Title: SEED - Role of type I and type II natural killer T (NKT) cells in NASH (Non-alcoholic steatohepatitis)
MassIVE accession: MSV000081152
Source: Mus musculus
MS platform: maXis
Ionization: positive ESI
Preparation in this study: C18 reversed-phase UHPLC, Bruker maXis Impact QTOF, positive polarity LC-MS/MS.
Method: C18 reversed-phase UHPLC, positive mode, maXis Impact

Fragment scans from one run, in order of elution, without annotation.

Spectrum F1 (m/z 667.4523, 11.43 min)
data:
  87.046: 50
  90.977: 93
  117.093: 45
  135.002: 37
  158.964: 231
  226.952: 350
  331.211: 39
  371.235: 44
  409.276: 40
  438.291: 44
  438.790: 46
  447.290: 37
  505.334: 62
  563.383: 48
  621.422: 45
  648.121: 50
  648.440: 38
  667.452: 1000

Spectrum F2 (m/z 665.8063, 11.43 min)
data:
  87.044: 344
  90.977: 134
  117.093: 289
  158.964: 725
  186.125: 125
  226.952: 1000
  233.177: 125
  389.244: 147
  438.278: 137
  447.289: 233
  467.306: 136
  525.348: 134
  621.423: 121
  646.430: 133
  662.454: 187
  663.430: 233

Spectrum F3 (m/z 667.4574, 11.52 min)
data:
  87.044: 22
  90.977: 22
  158.964: 80
  175.132: 24
  186.123: 41
  226.952: 133
  313.198: 16
  342.229: 16
  351.225: 36
  389.249: 25
  409.272: 30
  438.292: 20
  438.795: 20
  447.294: 59
  467.309: 19
  467.813: 27
  496.830: 23
  505.333: 52
  506.339: 27
  525.346: 34
  563.377: 36
  621.420: 24
  651.776: 16
  664.471: 16
  667.456: 1000

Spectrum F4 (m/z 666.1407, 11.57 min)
data:
  87.045: 265
  90.975: 325
  117.093: 378
  157.104: 184
  158.963: 424
  175.131: 166
  186.124: 172
  226.953: 1000
  313.199: 197
  380.248: 198
  389.253: 481
  409.268: 297
  438.286: 406
  447.298: 246
  467.312: 261
  467.812: 265
  495.270: 790
  496.273: 334
  496.341: 232
  505.338: 318
  551.326: 315
  552.334: 194
  554.379: 166
  563.360: 177
  607.390: 252
  608.393: 172
  621.414: 338
  663.436: 270

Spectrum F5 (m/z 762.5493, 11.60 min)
data:
  101.072: 1000
  157.120: 148
  158.967: 206
  186.125: 209
  216.924: 129
  218.915: 108
  226.952: 824
  351.228: 114
  352.900: 108
  354.978: 122
  380.249: 129
  420.891: 234
  438.293: 244
  438.792: 122
  447.295: 123
  467.310: 160
  467.807: 175
  496.329: 137
  496.843: 103
  505.342: 232
  525.354: 110
  554.875: 127
  563.389: 110
  693.565: 375

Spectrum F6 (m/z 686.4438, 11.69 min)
data:
  87.042: 75
  226.952: 164
  667.459: 117
  667.797: 83
  686.451: 1000

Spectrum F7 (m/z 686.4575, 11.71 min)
data:
  87.043: 118
  158.963: 88
  226.949: 93
  380.246: 61
  667.461: 48
  667.785: 97
  668.122: 109
  671.443: 50
  686.455: 1000

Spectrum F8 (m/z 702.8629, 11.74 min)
data:
  90.976: 65
  158.965: 278
  162.997: 58
  226.950: 1000
  294.938: 85
  362.926: 106
  430.913: 63
  634.454: 47
  699.425: 46
  699.466: 87
  701.120: 57

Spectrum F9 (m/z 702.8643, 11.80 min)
data:
  90.976: 96
  158.965: 265
  162.998: 57
  226.952: 1000
  294.941: 78
  298.970: 66
  362.925: 108
  699.456: 63
  699.973: 43

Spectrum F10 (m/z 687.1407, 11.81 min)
data:
  87.043: 25
  90.975: 19
  203.130: 18
  216.922: 26
  226.949: 31
  233.178: 22
  351.233: 22
  389.252: 27
  409.270: 31
  409.765: 24
  438.301: 32
  438.797: 26
  447.294: 39
  467.308: 72
  467.811: 36
  496.324: 37
  505.334: 21
  525.354: 22
  554.879: 19
  563.385: 30
  621.414: 41
  667.453: 34
  670.787: 29
  679.452: 28
  683.970: 24
  685.445: 93
  687.137: 1000

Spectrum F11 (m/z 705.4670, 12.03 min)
data:
  87.044: 141
  90.978: 116
  117.088: 56
  158.966: 396
  200.122: 65
  226.951: 821
  294.930: 56
  298.976: 79
  362.926: 97
  451.277: 49
  621.418: 63
  686.809: 102
  687.142: 222
  687.474: 68
  690.459: 68
  691.127: 65
  705.469: 1000

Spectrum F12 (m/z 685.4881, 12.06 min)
data:
  81.070: 329
  216.924: 322
  226.950: 1000
  273.189: 318
  313.198: 298
  380.747: 310
  389.248: 416
  438.296: 380
  445.283: 369
  448.297: 337
  496.334: 639
  505.341: 435
  525.338: 392
  621.422: 380
  679.452: 745
  683.447: 302

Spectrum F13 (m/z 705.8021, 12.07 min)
data:
  87.042: 74
  90.978: 86
  158.964: 216
  226.952: 1000
  362.929: 107
  686.811: 80
  687.137: 133
  687.484: 60
  690.460: 73
  705.803: 975

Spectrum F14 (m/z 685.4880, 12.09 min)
data:
  117.091: 889
  158.967: 597
  216.924: 1000
  226.950: 749
  233.178: 556
  380.744: 573
  389.251: 737
  409.263: 959
  447.294: 854
  467.311: 456
  496.347: 637
  505.332: 807
  525.352: 521
  554.381: 509
  621.412: 550
  679.465: 614
  680.464: 526

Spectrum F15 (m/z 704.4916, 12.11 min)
data:
  87.044: 232
  90.976: 156
  158.966: 404
  216.921: 99
  226.951: 1000
  362.926: 83
  430.913: 142
  496.328: 124
  634.459: 116
  686.805: 84
  690.136: 116
